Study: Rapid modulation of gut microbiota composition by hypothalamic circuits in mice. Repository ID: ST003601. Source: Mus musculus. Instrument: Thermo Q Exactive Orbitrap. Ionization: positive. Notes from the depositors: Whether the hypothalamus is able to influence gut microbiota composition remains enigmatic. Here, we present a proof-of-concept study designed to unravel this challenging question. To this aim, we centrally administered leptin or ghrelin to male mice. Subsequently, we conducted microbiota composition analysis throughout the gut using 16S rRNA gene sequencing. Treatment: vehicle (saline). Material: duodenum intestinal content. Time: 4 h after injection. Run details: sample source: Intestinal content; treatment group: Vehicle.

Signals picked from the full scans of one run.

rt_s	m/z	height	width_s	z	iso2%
193	288.1548	1.5e5	16	-	-
193	180.0879	9.0e4	19	-	-
193	425.3366	3.8e4	29	-	-
196	103.0695	1.1e6	16	-	-
196	104.0705	6.7e5	75	-	-
196	303.1699	4.6e5	16	-	-
196	166.0974	4.3e4	98	-	-
200	515.3147	1.2e6	13	1	-
200	304.1500	5.3e5	19	-	-
200	714.5063	5.1e5	26	1	-
200	103.0632	4.3e5	13	-	-
200	527.3686	4.3e5	13	1	-
200	742.5375	3.9e5	26	1	-
200	152.0706	2.9e5	13	-	-
200	560.3360	2.3e5	10	-	-
200	480.2774	2.1e5	16	-	-
200	498.2878	1.9e5	16	-	-
200	125.1072	7.5e4	16	-	-
200	252.1590	7.3e4	22	-	-
200	766.5351	7.0e4	26	-	-
200	740.5194	6.1e4	23	-	-
200	154.0975	4.6e4	29	-	-
203	61.0270	3.9e5	13	-	-
203	298.3466	2.3e5	16	-	-
203	125.0150	1.1e5	13	-	-
203	207.0569	9.2e4	13	-	-
203	166.0418	5.4e4	13	-	-
203	162.0218	5.3e4	16	-	-
203	171.0844	5.0e4	20	-	-
203	165.1022	4.2e4	85	-	-
206	170.1175	1.4e6	19	1	-
206	320.1271	9.5e5	16	1	-
206	224.0835	9.0e5	10	-	-
206	442.3675	2.8e5	13	-	-
206	397.2442	2.0e5	23	-	-
206	438.3572	1.9e5	13	-	-
206	256.1692	1.7e5	13	-	-
206	147.0764	1.3e5	29	-	-
206	401.2028	1.1e5	16	-	-
209	118.0862	1.9e6	29	-	-
209	74.0964	9.8e5	78	-	-
209	423.1978	6.0e5	16	1	10
209	486.2332	5.5e5	13	-	-
209	283.1034	4.1e5	13	-	-
209	428.3520	3.1e5	13	-	-
209	210.1487	2.6e5	13	-	-
209	357.2128	2.3e5	42	-	-
209	716.5219	2.0e5	23	1	-
209	321.1655	8.7e4	13	-	-
209	738.5061	5.4e4	32	-	-
209	700.3360	4.9e4	13	-	-
209	231.1701	4.0e4	23	-	-
209	199.1805	3.1e4	68	-	-
213	240.0357	1.4e6	16	1	9
213	190.0709	8.1e5	16	-	-
213	718.5377	5.9e5	33	1	14
213	176.0375	3.3e5	20	-	-
213	240.1591	3.3e5	13	-	-
213	447.2272	2.3e5	13	-	-
213	134.0269	2.3e5	20	-	-
213	396.3106	2.2e5	10	-	-
213	294.2061	1.0e5	19	-	-
213	104.0529	9.3e4	16	-	-
213	257.1492	8.0e4	23	-	-
213	70.0652	7.0e4	26	-	-
213	744.5483	6.8e4	26	-	-
213	317.1890	6.6e4	16	-	-
213	171.0764	4.6e4	56	-	-
213	645.3260	3.8e4	20	-	-
213	222.1487	3.5e4	52	-	-
216	370.3676	1.3e6	13	-	-
216	320.2944	1.2e6	16	-	-
216	353.0831	9.1e5	16	1	9
216	168.0654	9.0e5	39	1	-
216	690.5063	7.7e5	30	1	11
216	125.0960	3.7e5	10	-	-
216	180.1381	3.3e5	16	-	-
216	150.0549	2.6e5	39	-	-
216	232.1806	2.0e5	16	-	-
216	512.2674	1.8e5	20	1	-
216	354.3364	1.6e5	23	-	-
216	599.2859	1.6e5	10	-	-
216	759.4336	1.4e5	16	-	-
216	588.2982	1.4e5	13	-	-
216	357.3551	1.3e5	20	-	-
216	302.1708	1.0e5	23	-	-
216	454.2657	1.0e5	13	-	-
216	656.3972	8.1e4	26	-	-
216	373.2075	6.9e4	23	-	-
216	486.2921	6.4e4	23	-	-
216	475.2393	5.7e4	23	-	-
216	195.0876	5.1e4	170	-	-
216	575.4942	4.5e4	20	-	-
216	504.2638	4.2e4	20	-	-
216	136.0757	4.1e4	33	-	-
216	111.0917	4.0e4	59	-	-
216	310.3100	3.5e4	52	-	-
216	409.3140	3.5e4	49	-	-
216	217.1545	3.4e4	46	-	-
216	172.1332	3.4e4	49	-	-
